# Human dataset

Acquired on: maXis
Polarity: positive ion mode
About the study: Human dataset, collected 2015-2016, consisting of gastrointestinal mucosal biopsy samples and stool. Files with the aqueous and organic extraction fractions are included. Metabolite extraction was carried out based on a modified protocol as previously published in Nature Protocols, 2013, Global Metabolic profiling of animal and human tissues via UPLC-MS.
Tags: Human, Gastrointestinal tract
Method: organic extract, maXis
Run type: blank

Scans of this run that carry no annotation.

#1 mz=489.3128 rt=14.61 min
**small peaks (below 10%)** 107.0809,134.0825,175.0413,177.1039,182.9418,186.0602,199.0499,203.9481,215.9134,222.9654,227.0823,242.9294,275.0930,278.1974,285.1262,293.9947,327.2119,349.2179,350.9659,391.0454,395.1520,401.0933,405.8205,427.0867,487.3015
**mid-size peaks (10-40%)** 321.1195,487.3332
**big peaks (above 40% of base peak)** 489.3135

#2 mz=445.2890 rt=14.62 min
**small peaks (below 10%)** 113.0551,140.0560,145.9723,149.0188,149.1256,166.0808,172.9699,174.9966,190.9342,219.1147,251.1143,255.1369,259.0508,274.1575,277.1574,281.1393,285.2235,293.0855,304.2494,324.9062,362.3664,363.1228,371.2364,380.1478,442.0199
**mid-size peaks (10-40%)** 277.0956,443.3063
**big peaks (above 40% of base peak)** 445.2917

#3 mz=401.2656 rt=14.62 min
**small peaks (below 10%)** 101.0550,109.0958,116.0462,121.0628,138.9408,151.1009,156.1512,190.8683,192.9666,227.9316,229.8985,233.0667,233.1013,243.1618,247.9198,251.9150,262.9879,271.2426,277.9389,284.2542,311.2744,322.0321,352.9325,360.2958,395.9451
**mid-size peaks (10-40%)** 399.2490,399.2870
**big peaks (above 40% of base peak)** 401.2668

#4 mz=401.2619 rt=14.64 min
**small peaks (below 10%)** 66.9517,100.9520,105.0623,117.9527,123.1039,132.9234,158.1003,161.1264,173.1327,205.0544,234.0951,247.0614,247.9151,248.9051,273.9438,280.1106,283.2445,318.1378,330.2160,333.9470,358.1218,393.9558,399.1855
**mid-size peaks (10-40%)** 115.9571,233.0680,399.2387,399.2798
**big peaks (above 40% of base peak)** 401.2617

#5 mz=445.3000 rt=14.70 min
**small peaks (below 10%)** 100.0768,110.0661,114.0853,135.9266,137.0552,139.0263,142.0923,165.0056,174.9431,187.0792,204.0554,212.0486,255.0417,257.1826,291.9232,293.0915,294.0940,302.1318,315.2521,369.1422,375.3011,384.0974,385.1656,386.8996,403.3118,443.3176
**mid-size peaks (10-40%)** 277.0986
**big peaks (above 40% of base peak)** 445.2996

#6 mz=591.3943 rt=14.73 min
**small peaks (below 10%)** 105.0694,149.1284,151.1098,158.9575,178.1102,214.0512,231.1151,236.9964,267.0370,272.2201,297.1435,307.3028,309.8168,328.3335,351.2439,360.3587,419.2762,423.1534,426.1743,479.0349,533.3345,543.4539,588.5435,589.4272,589.4625
**mid-size peaks (10-40%)** 310.3050
**big peaks (above 40% of base peak)** 425.1714,591.3937

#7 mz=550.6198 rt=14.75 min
**small peaks (below 10%)** 91.0560,117.0652,147.1155,177.1089,185.0890,186.9054,208.9273,249.0764,255.2251,258.9317,261.1241,293.1669,298.3396,327.1894,327.2299,351.2424,366.1118,382.1516,407.7910,446.3039,471.9119,484.2945,493.9938,548.1523
**mid-size peaks (10-40%)** 381.1489,547.3719,548.3728
**big peaks (above 40% of base peak)** 550.6181

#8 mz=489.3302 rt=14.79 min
**small peaks (below 10%)** 101.0665,123.0499,183.9495,186.8455,211.0919,215.1072,270.9344,295.9472,301.1782,305.1514,318.9895,321.0875,321.1290,322.1078,322.1641,323.1103,324.9423,345.2257,361.1802,403.6947,410.0882,429.2936,449.2313,460.9433,487.1068,487.3088
**mid-size peaks (10-40%)** 337.1254
**big peaks (above 40% of base peak)** 489.3294

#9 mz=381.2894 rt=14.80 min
**mid-size peaks (10-40%)** 163.9891,255.2079,320.1428
**big peaks (above 40% of base peak)** 109.1011,113.0161,128.1041,142.9376,143.0803,146.0582,161.0471,166.0703,211.0622,214.2485,215.2563,217.1687,226.0426,255.0840,256.1137,271.0967,301.1974,302.2713,315.1864,319.2259,325.2311,339.1935,339.2924,341.2064,357.3392

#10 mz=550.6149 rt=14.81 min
**small peaks (below 10%)** 107.0511,109.0243,113.1324,121.0946,126.1326,149.1241,180.9897,222.1534,233.0747,265.0630,284.3362,297.3336,298.3386,313.1730,366.7492,380.1318,382.1448,441.9993,465.7076,504.3243,543.6631,544.9941,547.4501,548.6014
**mid-size peaks (10-40%)** 381.1465,547.3674,548.3743
**big peaks (above 40% of base peak)** 550.6164

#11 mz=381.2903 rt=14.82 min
**mid-size peaks (10-40%)** 169.1614,225.1213
**big peaks (above 40% of base peak)** 103.0361,110.0606,121.0994,133.0850,153.1280,165.1216,165.1702,177.1624,185.0182,185.0534,194.2173,200.0583,214.2508,219.0186,230.0957,265.1928,266.2589,267.0931,284.2397,296.2885,303.2958,331.2170,337.1692,379.0753,379.2398,379.3683

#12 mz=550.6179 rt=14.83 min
**small peaks (below 10%)** 105.0568,111.0785,123.1186,139.0764,159.0809,161.0349,170.9890,179.0139,193.1163,194.9909,197.0085,209.9538,237.1411,249.0777,298.3403,299.3374,329.9521,382.1515,383.1490,399.9920,433.2880,434.2904,446.9034,458.2873
**mid-size peaks (10-40%)** 381.1461,547.3730,548.3724
**big peaks (above 40% of base peak)** 550.6169

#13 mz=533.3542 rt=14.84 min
**small peaks (below 10%)** 148.0351,150.1359,151.0859,169.0942,179.0036,186.9392,193.0141,194.8411,223.0703,224.2297,225.0788,296.3159,300.9670,349.1286,362.1130,365.1050,365.1549,381.1505,386.3002,397.1506,423.9715,460.9635,469.2587,511.6595,514.3925,530.4435,531.3369
**big peaks (above 40% of base peak)** 533.3547

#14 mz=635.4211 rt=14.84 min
**small peaks (below 10%)** 127.1067,131.0701,133.1033,134.0729,185.9034,226.1328,233.1815,248.0353,276.2700,303.1539,309.2849,309.3247,310.3009,311.2881,353.2560,357.2086,372.2331,395.8563,425.7620,468.1944,620.3406,633.4127,633.4845
**mid-size peaks (10-40%)** 133.0857,158.9630,283.2579,469.2021
**big peaks (above 40% of base peak)** 635.4207

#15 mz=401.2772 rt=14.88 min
**small peaks (below 10%)** 103.9680,121.0662,126.9942,131.9792,135.9706,140.0128,146.9507,171.1209,177.0086,233.0756,239.8971,254.9346,257.2440,285.0704,287.9391,291.9920,300.2009,311.2897,313.9345,327.9644,327.9932,331.1869,393.2174,393.3278,399.2599,399.3055
**mid-size peaks (10-40%)** 115.9615
**big peaks (above 40% of base peak)** 401.2779

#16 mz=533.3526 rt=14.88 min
**small peaks (below 10%)** 70.0803,93.0656,107.0860,115.0686,147.0615,149.0206,161.1276,164.1086,177.0824,186.0735,217.1099,233.0046,233.1412,238.9682,239.0911,244.2112,281.0457,365.1561,366.1561,367.1943,371.1549,448.4074,461.7219,500.0608,531.3287,531.4531
**mid-size peaks (10-40%)** 381.1471
**big peaks (above 40% of base peak)** 533.3517

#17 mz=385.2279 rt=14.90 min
**mid-size peaks (10-40%)** 97.0639,109.0991,121.0141,121.0971,128.1058,135.1174,143.9544,150.9612,155.0079,156.9765,158.9579,164.0326,164.1446,184.8802,189.0085,212.2351,212.8756,228.9511,257.0661,265.0955,277.2221,287.1220,296.2437,301.1461,375.8271,383.3104,383.4343
**big peaks (above 40% of base peak)** 385.2287

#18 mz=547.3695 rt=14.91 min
**small peaks (below 10%)** 105.0656,107.0819,109.0971,197.7763,207.0632,211.2054,237.0827,298.3426,306.1651,323.8278,367.2066,371.2324,380.1428,382.1476,410.2820,412.3622,442.2716,501.4009,502.4608,505.3041,531.5837,533.7400,540.3503,544.3782,545.3669,545.8457
**mid-size peaks (10-40%)** 381.1473
**big peaks (above 40% of base peak)** 547.3701

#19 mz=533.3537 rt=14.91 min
**small peaks (below 10%)** 117.1444,139.1138,149.0192,149.0549,149.1301,154.9659,162.9067,163.0768,175.1466,184.0082,197.9860,311.0258,324.0353,332.0167,345.9746,365.1507,366.1537,367.1591,381.1471,442.2590,460.9332,473.2972,487.3991,493.2400,530.4271,531.3394,531.4569
**big peaks (above 40% of base peak)** 533.3538

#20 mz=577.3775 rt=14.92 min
**small peaks (below 10%)** 104.1102,110.0584,149.1301,177.0908,213.9994,232.9931,268.0976,273.1662,298.3276,301.1340,302.1300,324.7943,337.1689,348.7758,358.0803,390.1499,409.1715,423.1610,425.1748,427.7984,454.3633,455.4232,507.3651,512.2662,573.7932,574.3752,575.3536
**big peaks (above 40% of base peak)** 577.3802

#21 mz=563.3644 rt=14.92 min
**small peaks (below 10%)** 93.0735,103.0098,115.1222,117.1444,125.0976,149.1301,155.0674,158.9604,184.0379,185.8843,256.0695,281.2612,283.1638,308.9575,312.1592,357.1481,385.2301,395.1179,396.1349,397.1314,399.2048,408.9262,487.4781,509.7768,516.4363
**mid-size peaks (10-40%)** 381.1483,561.3455
**big peaks (above 40% of base peak)** 563.3647

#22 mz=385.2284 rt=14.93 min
**big peaks (above 40% of base peak)** 126.9655,127.0350,128.1554,137.0026,140.0651,145.0657,150.1248,161.9645,162.9982,171.1111,172.9989,182.0453,202.0004,205.0489,210.1497,256.2066,271.1464,283.0445,287.1203,302.7802,339.3335,341.2806,345.9787,349.9202,382.4365,383.2809,383.3289,383.4420

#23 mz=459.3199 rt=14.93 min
**small peaks (below 10%)** 95.0825,114.8559,152.9977,179.1416,184.8777,196.2086,205.1144,207.1435,251.1694,256.0125,277.1066,293.3567,294.0992,298.8809,301.0222,302.1545,321.3005,343.2270,350.9398,355.2614,389.6753,400.2385,425.2495,444.3174,446.7101,457.2996
**mid-size peaks (10-40%)** 293.0963
**big peaks (above 40% of base peak)** 459.3199

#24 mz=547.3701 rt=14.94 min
**small peaks (below 10%)** 105.0759,107.0781,117.0886,134.9997,137.0561,139.8393,140.0674,141.9913,177.1253,179.0033,181.8254,184.1070,236.7678,250.1089,283.1616,291.2632,298.3425,310.2799,382.1530,407.3083,420.7320,487.3140,506.7837,529.3638,544.4312,545.4654
**mid-size peaks (10-40%)** 381.1468
**big peaks (above 40% of base peak)** 547.3682

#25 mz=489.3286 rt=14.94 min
**small peaks (below 10%)** 135.0298,149.0235,158.9756,170.0934,200.0192,230.1198,230.8471,252.0586,269.1046,299.2246,301.1326,321.1277,322.1259,325.1243,347.0110,383.2900,390.8416,414.2458,419.2003,422.6791,445.3248,447.4330,487.2754,487.3060,487.3346,487.7683
**mid-size peaks (10-40%)** 337.1202
**big peaks (above 40% of base peak)** 489.3290

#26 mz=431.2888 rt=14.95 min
**small peaks (below 10%)** 105.9599,110.0731,135.0806,151.9864,153.1231,161.1156,164.9811,165.0910,174.9863,175.8841,234.1112,249.9046,263.0503,281.0982,296.7849,309.2695,311.2981,314.9648,339.0552,345.0181,351.0999,354.7820,371.2787,418.9806
**mid-size peaks (10-40%)** 178.9967,194.9912,429.2748
**big peaks (above 40% of base peak)** 431.2882

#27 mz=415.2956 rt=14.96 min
**small peaks (below 10%)** 124.9979,125.0690,131.0658,151.0934,161.1511,168.9807,184.8848,186.0365,190.9405,194.9551,221.8610,230.9743,231.0921,233.0817,249.1075,250.0763,261.1103,271.0421,271.1468,275.1053,314.6972,348.2346,353.9817,395.2836,405.2534,413.2831
**mid-size peaks (10-40%)** 249.0710
**big peaks (above 40% of base peak)** 415.2953

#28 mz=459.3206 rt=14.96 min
**small peaks (below 10%)** 93.0680,137.0098,147.1370,165.1346,175.1391,176.9537,184.8536,184.8803,188.1218,215.0830,217.1139,232.8966,234.1937,243.1140,285.2732,291.0974,294.1051,315.8019,317.1882,331.1235,395.9280,399.2693,418.2288,456.3198,457.3034,457.4670
**mid-size peaks (10-40%)** 293.0962
**big peaks (above 40% of base peak)** 459.3190

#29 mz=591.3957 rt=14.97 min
**small peaks (below 10%)** 107.9708,132.0735,133.0887,177.9838,189.0500,207.1695,233.0847,237.1017,258.1035,265.9901,307.1405,338.3314,344.3100,352.6926,354.1874,355.0746,401.1224,424.1708,426.1774,435.0163,502.2927,575.3479,588.4382,589.3904,589.4404,589.5583
**mid-size peaks (10-40%)** 425.1747
**big peaks (above 40% of base peak)** 591.3956

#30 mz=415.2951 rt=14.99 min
**small peaks (below 10%)** 94.0621,123.0786,127.9172,148.0886,154.1977,155.0654,164.1324,173.1169,174.1384,180.0397,192.8626,247.0569,249.0969,273.2524,277.1071,283.1855,302.0963,309.2939,325.1214,354.1801,357.2525,371.1608,395.9599,408.9355,411.4718,413.2878
**mid-size peaks (10-40%)** 249.0724
**big peaks (above 40% of base peak)** 415.2960

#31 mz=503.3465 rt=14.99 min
**small peaks (below 10%)** 101.9215,112.0782,131.0658,149.1257,151.1057,165.0351,217.9730,223.0916,227.1387,265.1480,293.1667,297.1314,318.8935,335.1181,337.1881,338.1265,339.1213,346.0755,360.1117,385.2430,444.7889,457.1909,487.8396,501.2509,501.3073,501.3537
**mid-size peaks (10-40%)** 337.1247
**big peaks (above 40% of base peak)** 503.3458

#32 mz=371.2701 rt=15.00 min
**small peaks (below 10%)** 121.0319,123.0940,124.0286,125.0913,134.9769,137.0913,159.0110,184.8866,268.2577,324.3166,348.9585,354.9100
**mid-size peaks (10-40%)** 71.0274,101.0564,124.0862,135.1155,171.0127,186.1261,203.0673,234.0448,280.1764,310.1510,315.2019,326.3411,327.2251,329.2310,369.4215
**big peaks (above 40% of base peak)** 371.2695

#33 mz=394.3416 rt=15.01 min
**small peaks (below 10%)** 133.0878,134.1166,135.0996,140.9990,148.1085,154.0105,157.1120,158.9611,167.0332,171.9918,173.0108,177.1128,186.9816,212.8041,213.0274,239.1113,252.1637,275.7361,281.1694,282.2115,290.7896,322.2436,322.3572,323.2537,338.1859,375.1856
**mid-size peaks (10-40%)** 134.0948
**big peaks (above 40% of base peak)** 394.3405

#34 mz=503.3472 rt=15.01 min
**small peaks (below 10%)** 58.0121,79.8904,93.0758,120.9883,123.0082,133.0901,138.9996,140.0045,146.9132,158.9611,162.9024,168.1062,184.8855,199.1606,223.0860,243.0154,259.8828,338.1248,339.1290,397.3026,422.3538,423.2571,489.0617,501.1852,501.3334,501.3943
**mid-size peaks (10-40%)** 337.1247
**big peaks (above 40% of base peak)** 503.3471

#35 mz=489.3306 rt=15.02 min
**small peaks (below 10%)** 90.9764,105.0030,109.0789,125.1315,126.0359,149.1337,163.1461,170.0862,189.0121,201.9983,233.1065,242.1640,267.1071,321.0915,327.2649,337.1212,338.1360,352.8054,363.1594,395.2173,400.9680,436.0461,447.3758,463.8120,486.3882,487.3101
**mid-size peaks (10-40%)** 321.1285
**big peaks (above 40% of base peak)** 489.3324

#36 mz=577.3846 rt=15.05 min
**small peaks (below 10%)** 95.0853,99.1122,101.0611,133.0861,134.9985,155.0218,184.8861,217.0685,223.1345,224.9048,236.2837,274.2408,276.0972,279.0513,299.2546,306.1474,377.3273,403.2180,414.6579,424.1551,453.3808,515.2040,531.4687,573.5843,574.3762,575.3744
**mid-size peaks (10-40%)** 425.1755
**big peaks (above 40% of base peak)** 577.3844

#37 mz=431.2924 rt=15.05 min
**small peaks (below 10%)** 146.0574,147.1018,156.9607,158.9623,164.9851,167.9756,173.0761,178.9948,184.8939,194.9931,196.9683,197.0061,213.0074,228.9983,231.0030,249.0739,259.9352,264.0536,302.0706,317.0841,330.2329,344.1685,369.1859,393.2891,415.3625,428.4481
**mid-size peaks (10-40%)** 429.2768
**big peaks (above 40% of base peak)** 431.2931

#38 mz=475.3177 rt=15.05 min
**small peaks (below 10%)** 119.9983,150.1138,170.0870,181.0504,184.8911,203.0119,242.8492,275.1026,295.7917,310.1634,333.1907,360.6917,363.1645,395.3376,401.2924,410.2535,410.4630,413.2788,416.1691,418.3292,429.7493,466.3047,472.4661
**mid-size peaks (10-40%)** 321.1274,337.1256,473.3071,473.3442
**big peaks (above 40% of base peak)** 475.3164

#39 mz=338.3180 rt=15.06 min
**mid-size peaks (10-40%)** 93.0639,95.0790,100.0723,139.1049,140.1094,142.1130,153.1145,163.1336,177.1520,219.1910,247.2227,254.2231,265.2305,297.3108,303.2834
**big peaks (above 40% of base peak)** 107.0785,109.0940,111.0723,114.0841,121.0939,128.1006,135.1070,136.1096,149.1233,212.1875,296.3111,321.2927,338.3177

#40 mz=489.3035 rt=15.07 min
**small peaks (below 10%)** 133.0963,149.1272,160.2050,163.0073,200.8415,202.0123,228.1698,240.1592,247.9551,270.0367,296.8410,305.1414,318.6736,321.1055,322.1200,337.1040,348.0709,366.1826,395.3568,428.1173,428.2860,439.1898,442.2778,445.2088,477.5285,487.2887,487.3224
**big peaks (above 40% of base peak)** 489.3037

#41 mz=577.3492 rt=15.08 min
**small peaks (below 10%)** 93.0648,133.0756,158.9513,184.0471,184.8833,188.9276,194.9362,195.0611,195.1999,240.2147,253.0908,270.9553,286.0000,308.7737,318.8120,325.1859,327.1747,358.7766,372.3322,404.9513,434.7024,446.5225,466.2889,516.9786,575.4691
**mid-size peaks (10-40%)** 574.3348,575.3441
**big peaks (above 40% of base peak)** 577.3464

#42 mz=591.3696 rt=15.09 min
**small peaks (below 10%)** 142.9318,149.1226,160.9396,163.1054,195.1046,199.1934,215.0851,247.1863,284.8913,299.1842,309.3059,310.2935,327.1815,346.9257,353.1361,353.9098,360.1897,417.7468,425.2474,443.0935,489.0651,493.4090,496.2123,544.4522,589.1981,589.2716
**mid-size peaks (10-40%)** 425.1523
**big peaks (above 40% of base peak)** 591.3715

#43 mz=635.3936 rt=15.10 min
**small peaks (below 10%)** 154.1513,184.8782,187.1402,246.8364,254.0714,282.2737,302.1241,306.8675,309.2637,311.3633,327.1779,335.0811,347.7777,351.2337,355.1111,388.9016,409.8581,415.0859,421.1134,470.1834,501.2551,515.2768,532.0013,606.5881,606.8525
**mid-size peaks (10-40%)** 310.2861,469.1775
**big peaks (above 40% of base peak)** 635.3922

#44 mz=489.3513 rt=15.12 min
**small peaks (below 10%)** 89.0528,107.0892,107.9715,135.0845,160.0524,186.0150,213.1656,220.8712,221.9360,230.9422,236.1490,247.8025,262.9696,303.0501,307.9316,321.0930,327.2538,337.1372,352.9136,373.8089,376.3344,453.3386,486.3649,487.2941,487.3289,487.4120
**mid-size peaks (10-40%)** 321.1417
**big peaks (above 40% of base peak)** 489.3512

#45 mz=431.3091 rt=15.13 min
**small peaks (below 10%)** 126.9749,160.9716,161.9820,165.9861,180.9797,182.9989,184.8975,194.9971,197.0203,212.9552,221.2081,224.9579,225.0683,231.0903,249.0925,257.0112,270.2921,277.1083,303.3582,313.1967,313.3058,330.8886,350.7660,393.3142,429.4029,429.5182
**mid-size peaks (10-40%)** 429.2892
**big peaks (above 40% of base peak)** 431.3087

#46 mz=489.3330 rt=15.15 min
**small peaks (below 10%)** 110.0949,142.0352,217.9950,251.2157,266.2547,282.9366,294.9479,321.0931,337.1174,341.0339,343.3247,348.0553,350.2728,375.1875,390.2321,393.0878,405.6927,422.2252,429.2221,443.0698,456.1914,475.4666,484.2230,487.2704,487.4390
**mid-size peaks (10-40%)** 321.1322,487.3187
**big peaks (above 40% of base peak)** 489.3341

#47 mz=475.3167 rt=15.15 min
**small peaks (below 10%)** 61.9389,109.1023,137.1294,139.0070,168.8943,180.9810,187.0505,189.8831,208.9257,251.8715,259.8905,274.1290,293.0325,293.0943,307.0731,313.8925,319.1654,319.7836,339.7686,345.0838,346.1814,355.1633,387.2692,415.9584,470.7322,472.2559
**mid-size peaks (10-40%)** 473.3029
**big peaks (above 40% of base peak)** 475.3170

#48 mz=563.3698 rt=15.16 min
**small peaks (below 10%)** 216.9134,291.1165,355.1333,376.2201,451.8796,501.1483
**mid-size peaks (10-40%)** 105.0707,128.9476,133.0838,145.0621,151.0383,156.9931,171.8779,189.0213,200.0350,229.9017,233.0742,237.9673,264.8327,310.3096,330.0091,415.2938,467.1336,532.2995,545.2414,560.5062,561.3497
**big peaks (above 40% of base peak)** 563.3701

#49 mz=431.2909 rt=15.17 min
**small peaks (below 10%)** 135.9212,159.9955,161.0155,178.9984,194.9086,194.9959,207.8746,224.9249,232.0639,276.8036,277.0980,277.7867,279.0935,298.0753,304.8155,310.1449,320.7856,329.1670,333.1606,367.7537,370.8823,381.0303,383.7746,421.6723,424.8089,428.3438
**mid-size peaks (10-40%)** 429.2771
**big peaks (above 40% of base peak)** 431.2910

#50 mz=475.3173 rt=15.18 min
**small peaks (below 10%)** 218.1380,248.8605,338.1973,399.7316,409.2623
**mid-size peaks (10-40%)** 107.0499,143.0884,167.9544,169.0201,173.0808,186.0209,191.0401,233.9755,247.1263,259.1498,275.0997,283.1328,292.9293,299.1298,312.3156,324.7962,355.7803,375.1322,393.3311,434.0731,438.1078,473.3071
**big peaks (above 40% of base peak)** 475.3151

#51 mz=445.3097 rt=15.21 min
**small peaks (below 10%)** 114.9597,133.0867,144.0733,159.0077,159.1155,162.9852,168.8793,176.9769,182.9795,193.0526,199.0335,218.8744,226.9346,267.0284,287.8035,294.1144,295.0619,305.8565,342.8034,344.2403,377.0358,390.3164,425.0091,443.2608,443.3023
**mid-size peaks (10-40%)** 277.1076,293.1009
**big peaks (above 40% of base peak)** 445.3087
